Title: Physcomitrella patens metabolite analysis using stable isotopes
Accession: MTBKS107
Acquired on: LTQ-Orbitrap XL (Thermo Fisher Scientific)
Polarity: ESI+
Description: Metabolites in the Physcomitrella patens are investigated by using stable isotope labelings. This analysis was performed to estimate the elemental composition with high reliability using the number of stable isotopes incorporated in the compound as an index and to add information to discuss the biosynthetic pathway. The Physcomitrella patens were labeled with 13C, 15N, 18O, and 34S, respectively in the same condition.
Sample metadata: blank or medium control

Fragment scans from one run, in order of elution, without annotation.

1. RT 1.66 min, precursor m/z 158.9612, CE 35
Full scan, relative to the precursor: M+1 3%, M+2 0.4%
- 97.056=100
- 107.028=5
- 114.988=20
- 117.046=17
- 118.011=6
- 128.987=8

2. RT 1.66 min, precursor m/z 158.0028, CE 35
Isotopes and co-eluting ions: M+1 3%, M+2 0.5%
- 107.074=29
- 117.080=100

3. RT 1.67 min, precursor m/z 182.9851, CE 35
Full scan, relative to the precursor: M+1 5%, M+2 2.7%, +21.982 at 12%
- 142.018=100

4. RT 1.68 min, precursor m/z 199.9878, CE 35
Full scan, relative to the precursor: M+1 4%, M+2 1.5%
- 159.035=100

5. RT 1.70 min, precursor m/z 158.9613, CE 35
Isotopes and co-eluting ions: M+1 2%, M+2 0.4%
- 97.048=100
- 100.986=3
- 107.143=7
- 115.009=18
- 117.017=23
- 118.056=7
- 128.976=7

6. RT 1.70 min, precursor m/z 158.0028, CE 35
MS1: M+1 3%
- 107.070=28
- 117.032=100

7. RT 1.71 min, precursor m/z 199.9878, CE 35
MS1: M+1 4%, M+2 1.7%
- 159.000=100

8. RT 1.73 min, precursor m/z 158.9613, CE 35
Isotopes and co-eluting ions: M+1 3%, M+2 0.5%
- 97.012=100
- 101.032=4
- 107.038=5
- 114.960=18
- 117.046=18
- 118.018=6
- 128.983=7

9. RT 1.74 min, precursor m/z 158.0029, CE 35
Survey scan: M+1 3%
- 107.055=28
- 117.013=100

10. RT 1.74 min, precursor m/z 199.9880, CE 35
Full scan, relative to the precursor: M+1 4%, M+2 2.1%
- 158.994=100

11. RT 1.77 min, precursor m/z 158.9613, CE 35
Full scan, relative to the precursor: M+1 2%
- 97.036=100
- 100.978=3
- 107.046=5
- 115.069=19
- 117.014=20
- 118.030=7
- 129.102=8

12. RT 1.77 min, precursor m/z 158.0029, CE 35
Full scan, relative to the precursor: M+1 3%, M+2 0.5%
- 107.080=28
- 117.032=100

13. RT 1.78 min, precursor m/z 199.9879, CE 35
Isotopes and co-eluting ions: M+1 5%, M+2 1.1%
- 159.101=100

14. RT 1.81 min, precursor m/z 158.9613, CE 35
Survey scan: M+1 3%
- 97.035=100
- 101.007=3
- 107.051=8
- 114.989=18
- 117.028=29
- 118.107=7
- 128.989=8

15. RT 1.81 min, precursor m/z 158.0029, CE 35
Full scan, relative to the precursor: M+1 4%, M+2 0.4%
- 107.065=27
- 117.014=100

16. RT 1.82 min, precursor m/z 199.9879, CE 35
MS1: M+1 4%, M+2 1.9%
- 158.959=100

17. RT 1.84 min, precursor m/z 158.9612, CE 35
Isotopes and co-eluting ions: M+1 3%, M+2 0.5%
- 97.035=100
- 107.040=9
- 114.946=19
- 117.025=33
- 118.049=7
- 128.976=7

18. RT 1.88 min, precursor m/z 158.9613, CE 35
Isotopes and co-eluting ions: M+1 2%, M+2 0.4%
- 97.047=100
- 107.049=7
- 114.968=19
- 117.055=26
- 118.113=8
- 129.076=7

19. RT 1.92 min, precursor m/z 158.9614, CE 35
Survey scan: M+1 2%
- 97.046=100
- 101.004=3
- 107.045=7
- 115.026=20
- 117.036=27
- 118.015=8
- 129.094=8

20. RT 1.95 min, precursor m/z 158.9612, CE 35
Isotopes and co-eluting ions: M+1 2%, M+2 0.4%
- 97.017=100
- 101.057=3
- 107.129=7
- 114.963=18
- 117.036=25
- 118.067=8
- 128.975=8

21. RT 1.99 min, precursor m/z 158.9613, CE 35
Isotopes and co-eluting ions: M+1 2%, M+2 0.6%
- 97.043=100
- 101.003=3
- 107.064=9
- 114.961=18
- 117.050=28
- 117.995=7
- 129.037=8

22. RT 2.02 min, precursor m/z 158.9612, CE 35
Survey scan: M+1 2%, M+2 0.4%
- 97.032=100
- 107.071=4
- 115.011=19
- 117.006=16
- 117.999=8
- 128.995=8

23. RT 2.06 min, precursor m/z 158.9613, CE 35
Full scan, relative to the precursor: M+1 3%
- 97.051=100
- 107.047=7
- 114.950=19
- 117.048=27
- 117.994=7
- 128.988=8

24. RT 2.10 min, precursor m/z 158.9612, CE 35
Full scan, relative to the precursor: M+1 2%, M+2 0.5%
- 97.064=100
- 107.032=9
- 115.033=17
- 117.048=33
- 118.044=8
- 128.988=7

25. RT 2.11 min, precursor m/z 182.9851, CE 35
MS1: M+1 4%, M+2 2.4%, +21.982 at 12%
- 142.008=100

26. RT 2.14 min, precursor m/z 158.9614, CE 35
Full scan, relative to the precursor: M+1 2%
- 97.084=100
- 107.079=9
- 114.985=18
- 117.050=33
- 118.052=6
- 129.050=7

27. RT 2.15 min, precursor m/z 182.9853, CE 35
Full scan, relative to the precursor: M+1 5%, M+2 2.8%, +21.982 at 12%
- 139.124=3
- 141.999=100

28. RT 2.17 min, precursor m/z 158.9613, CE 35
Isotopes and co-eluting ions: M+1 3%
- 97.028=100
- 101.063=3
- 107.022=10
- 114.975=18
- 117.038=31
- 118.096=7
- 129.008=8

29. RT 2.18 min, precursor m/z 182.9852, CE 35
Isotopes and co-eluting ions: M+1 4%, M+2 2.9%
- 139.103=3
- 141.937=100

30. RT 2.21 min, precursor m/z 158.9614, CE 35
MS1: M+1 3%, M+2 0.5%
- 97.054=100
- 107.050=11
- 114.989=18
- 117.079=36
- 118.015=7
- 128.992=6

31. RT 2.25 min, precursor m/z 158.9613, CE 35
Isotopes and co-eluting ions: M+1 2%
- 97.061=100
- 107.021=10
- 115.039=18
- 117.090=36
- 118.041=7
- 128.983=7

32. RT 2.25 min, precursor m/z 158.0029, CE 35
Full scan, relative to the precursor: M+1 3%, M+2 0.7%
- 107.074=31
- 117.060=100

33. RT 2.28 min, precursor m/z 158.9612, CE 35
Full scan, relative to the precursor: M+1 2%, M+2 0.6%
- 97.046=100
- 101.064=3
- 107.070=9
- 114.954=19
- 117.040=27
- 118.072=8
- 128.977=8

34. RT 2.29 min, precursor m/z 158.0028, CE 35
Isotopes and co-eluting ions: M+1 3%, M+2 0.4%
- 107.068=32
- 117.053=100

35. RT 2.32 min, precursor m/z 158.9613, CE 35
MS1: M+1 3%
- 97.021=100
- 107.101=5
- 114.945=19
- 117.076=18
- 118.093=8
- 128.977=7

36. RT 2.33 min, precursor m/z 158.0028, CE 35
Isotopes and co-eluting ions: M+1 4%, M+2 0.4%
- 107.056=32
- 117.012=100

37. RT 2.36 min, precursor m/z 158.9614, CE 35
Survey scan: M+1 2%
- 97.022=100
- 107.072=11
- 115.032=18
- 117.018=35
- 118.037=8
- 129.060=7

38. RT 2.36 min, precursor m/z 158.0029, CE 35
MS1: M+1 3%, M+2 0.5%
- 107.029=32
- 117.027=100

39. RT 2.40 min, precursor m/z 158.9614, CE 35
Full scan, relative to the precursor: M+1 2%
- 97.042=100
- 107.026=7
- 115.022=18
- 117.033=26
- 118.031=8
- 129.020=8

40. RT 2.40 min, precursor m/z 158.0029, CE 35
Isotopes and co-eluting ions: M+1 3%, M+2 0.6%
- 107.086=29
- 117.039=100
